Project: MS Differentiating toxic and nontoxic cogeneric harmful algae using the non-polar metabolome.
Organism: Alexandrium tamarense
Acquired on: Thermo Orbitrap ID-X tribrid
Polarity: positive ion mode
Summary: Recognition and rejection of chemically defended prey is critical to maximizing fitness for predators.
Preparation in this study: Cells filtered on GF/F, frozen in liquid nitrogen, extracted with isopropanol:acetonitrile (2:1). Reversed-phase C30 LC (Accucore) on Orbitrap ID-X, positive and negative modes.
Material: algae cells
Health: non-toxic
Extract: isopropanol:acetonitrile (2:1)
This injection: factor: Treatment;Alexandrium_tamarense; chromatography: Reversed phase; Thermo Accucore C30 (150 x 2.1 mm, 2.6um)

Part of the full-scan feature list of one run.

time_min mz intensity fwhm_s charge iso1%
7.93 1112.885 1.1e6 7 1 77
7.93 926.781 1.1e6 5 1 56
7.93 1750.414 1.1e6 4 1 124
7.93 1693.428 9.1e5 3 1 99
7.93 524.475 8.6e5 4 - -
7.93 860.771 8.2e5 6 - -
7.93 910.786 7.9e5 5 1 73
7.93 941.682 4.6e5 4 - -
7.93 1850.612 4.4e5 8 - -
7.94 1748.473 2.5e6 4 - -
7.94 754.692 6.6e5 7 - -
7.94 1678.403 6.0e5 6 - -
7.95 1771.475 2.1e6 7 1 150
7.95 536.438 1.1e6 8 1 47
7.95 780.708 9.0e5 4 1 58
7.95 1501.216 8.3e5 4 1 124
7.95 1753.432 5.8e5 12 - -
7.96 766.650 1.2e6 5 1 76
7.96 1797.490 1.1e6 3 1 150
7.96 1717.526 6.6e5 3 1 85
7.97 899.790 2.3e6 8 1 28
7.97 926.817 1.3e6 6 1 64
7.97 686.612 8.4e5 3 1 71
7.97 1031.883 7.9e5 4 1 50
7.97 1776.431 5.5e5 6 1 127
7.98 898.786 2.3e6 7 - -
7.98 1016.864 1.5e6 4 1 83
7.98 976.833 1.2e6 5 1 70
7.98 1174.880 9.0e5 4 1 108
7.98 951.741 8.6e5 4 1 82
7.98 973.796 5.9e5 3 - -
7.98 1850.525 5.2e5 4 - -
7.98 575.503 3.9e5 4 - -
7.99 1774.493 2.9e6 4 1 68
7.99 1823.507 2.0e6 3 1 150
7.99 1778.444 1.0e6 4 1 92
7.99 1535.095 4.6e5 5 1 140
7.99 877.717 1.2e6 8 - -
7.99 941.699 1.2e6 4 1 57
7.99 1828.462 1.0e6 3 1 120
7.99 962.817 7.5e5 3 1 85
7.99 1030.880 7.1e5 4 - -
7.99 1040.864 7.0e5 3 - -
7.99 994.717 6.4e5 4 - -
7.99 993.713 6.0e5 4 - -
7.99 975.741 5.0e5 4 1 62
7.99 891.684 4.1e5 7 - -
7.99 975.821 3.9e5 4 - -
8.00 1162.901 2.1e6 4 1 76
8.00 806.724 1.6e6 7 1 54
8.00 932.770 5.6e5 5 1 74
8.01 1186.901 1.6e6 4 1 84
8.01 902.760 1.3e6 4 1 80
8.01 1778.233 1.2e6 4 1 135
8.01 944.770 9.9e5 4 1 76
8.01 1643.087 5.8e5 4 1 134
8.01 413.266 5.1e5 7 - -
8.01 1409.048 4.5e5 3 1 89
8.01 1167.856 4.3e5 4 1 79
8.02 1138.901 1.6e6 9 1 92
8.03 1191.793 3.9e5 3 1 78
8.04 492.405 1.9e6 12 - -
8.04 966.848 7.8e5 3 1 95
8.04 1702.415 6.7e5 4 1 135
8.04 1114.901 6.5e5 5 - -
8.04 1676.400 5.3e5 5 1 119
8.04 1729.431 4.6e5 8 - -
8.04 1165.919 4.3e5 9 - -
8.05 873.774 1.2e6 4 - -
8.05 1697.460 9.7e5 5 1 136
8.05 1754.438 4.6e5 8 - -
8.05 886.786 4.2e5 4 1 63
8.05 1193.871 3.9e5 7 1 106
8.05 1042.880 3.8e5 3 1 70
8.06 1022.817 2.0e6 4 1 68
8.06 858.755 1.5e6 8 1 56
8.06 978.849 1.4e6 4 1 58
8.06 906.791 1.4e6 4 1 56
8.06 949.805 7.2e5 3 - -
8.06 856.739 6.9e5 4 1 65
8.06 1671.445 6.8e5 6 1 138
8.06 900.802 6.0e5 4 1 80
8.06 1270.974 5.6e5 3 1 98
8.06 1586.481 5.5e5 4 1 156
8.06 1140.908 5.5e5 8 - -
8.06 1155.835 4.3e5 4 1 74
8.07 908.770 2.4e6 6 1 72
8.07 1188.917 1.8e6 8 1 86
8.07 964.833 1.4e6 4 1 62
8.07 1205.851 1.2e6 4 1 73
8.07 1017.868 7.5e5 4 - -
8.07 900.713 6.6e5 4 1 87
8.08 832.739 3.4e6 4 1 52
8.08 1720.467 3.1e6 4 1 156
8.08 956.807 3.1e6 4 1 75
8.08 823.758 1.5e6 2 1 26
8.08 1748.479 1.2e6 6 1 89
8.08 1621.429 8.6e5 3 1 128
8.08 1647.444 6.4e5 3 1 100
8.08 1626.385 5.3e5 4 1 111
8.08 1228.927 4.1e5 4 1 93
8.08 1790.544 3.9e5 3 1 131
8.09 948.793 3.4e6 4 - -
8.09 952.745 6.3e5 4 - -
8.09 549.488 5.8e5 5 - -
8.09 1031.884 5.0e5 4 - -
8.10 822.755 3.2e6 4 1 66
8.10 797.733 2.6e6 4 1 9
8.10 1571.414 1.8e6 3 1 105
8.10 1550.353 1.6e6 3 1 87
8.10 1576.369 1.1e6 3 1 119
8.10 850.786 7.1e5 3 - -
8.10 851.789 6.4e5 3 - -
8.10 836.771 5.3e5 3 1 67
8.10 867.666 4.5e5 3 - -
8.11 882.755 3.0e6 7 1 57
8.11 1545.398 2.6e6 3 1 118
8.11 1519.382 1.1e6 3 1 106
8.11 1086.870 7.5e5 10 - -
8.11 1524.337 6.9e5 2 1 122
8.11 495.441 6.5e5 4 - -
8.11 968.771 6.4e5 4 - -
8.11 919.758 5.4e5 2 - -
8.11 750.559 4.9e5 11 - -
8.11 1159.988 3.9e5 3 - -
8.11 436.342 4.0e5 11 1 31
8.11 992.864 3.9e5 4 - -
8.12 1457.260 1.5e6 2 1 40
8.12 1482.273 1.4e6 3 1 93
8.12 1456.257 1.0e6 3 - -
8.12 1597.427 6.4e5 6 1 122
8.13 1477.317 2.7e6 4 1 103
8.13 1451.301 2.6e6 4 1 111
8.14 523.472 5.3e5 8 - -
8.15 1090.904 2.1e6 4 1 62
8.15 874.786 9.5e5 4 - -
8.15 1069.899 6.5e5 4 - -
8.15 1082.911 5.3e5 5 1 75
8.15 944.770 5.0e5 6 - -
8.16 726.643 2.0e6 4 1 47
8.16 741.654 1.8e6 4 1 53
8.16 742.674 1.8e6 6 1 48
8.16 1623.444 1.0e6 4 1 119
8.16 730.655 8.3e5 4 - -
8.16 1681.410 5.6e5 3 1 136
8.16 714.643 4.9e5 6 - -
8.16 1554.352 4.2e5 4 - -
8.17 1508.288 3.5e6 4 1 100
8.17 1074.848 2.8e6 4 1 78
8.17 173.449 8.5e5 8 - -
8.17 1534.303 7.7e5 7 1 146
8.17 1731.426 7.7e5 4 1 101
8.17 1579.364 7.6e5 5 1 109
8.17 1649.459 6.9e5 3 1 111
8.17 413.308 5.7e5 3 - -
8.18 773.716 1.9e6 4 - -
8.18 848.770 1.6e6 3 1 71
8.18 1053.788 1.1e6 5 1 57
8.18 1132.927 8.3e5 4 1 73
8.18 1062.870 8.1e5 6 - -
8.18 934.786 7.7e5 5 1 45
8.18 1068.895 7.3e5 5 - -
8.18 1164.916 6.1e5 14 - -
8.18 877.805 4.2e5 7 - -
8.18 715.646 4.0e5 5 - -
8.19 1118.911 1.5e6 3 1 51
8.19 721.557 1.1e6 6 1 35
8.19 1660.500 6.3e5 4 1 128
8.19 1095.860 6.2e5 6 1 53
8.19 884.770 5.6e5 6 - -
8.19 731.659 4.9e5 5 - -
8.19 1087.873 4.5e5 9 - -
8.19 575.503 4.3e5 5 - -
8.19 1553.348 3.8e5 4 - -
8.20 1088.885 1.3e6 8 1 89
8.20 1584.097 6.1e5 3 1 99
8.20 1003.773 4.8e5 7 - -
8.21 782.723 1.2e6 3 1 70
8.21 1114.901 1.0e6 7 1 83
8.21 1215.936 7.6e5 5 - -
8.21 1203.915 7.6e5 3 - -
8.21 1824.495 7.3e5 4 1 97
8.21 1064.886 4.9e5 4 - -
8.22 1794.485 2.5e6 4 1 153
8.22 1555.364 1.3e6 3 1 107
8.22 1822.497 6.6e5 4 1 147
8.22 1241.951 3.8e5 4 - -
8.22 1560.319 7.9e5 3 1 127
8.22 493.408 7.2e5 4 - -
8.22 458.420 6.1e5 4 - -
8.22 413.266 3.9e5 3 - -
8.22 1865.565 3.8e5 2 1 120
8.23 877.726 3.2e6 6 1 75
8.23 904.776 2.6e6 4 1 57
8.23 1190.932 1.2e6 9 1 86
8.23 1126.880 6.8e5 6 1 61
8.23 1605.379 6.1e5 3 1 98
8.23 914.818 5.2e5 3 - -
8.23 1024.869 4.8e5 3 - -
8.24 972.802 1.0e6 6 1 81
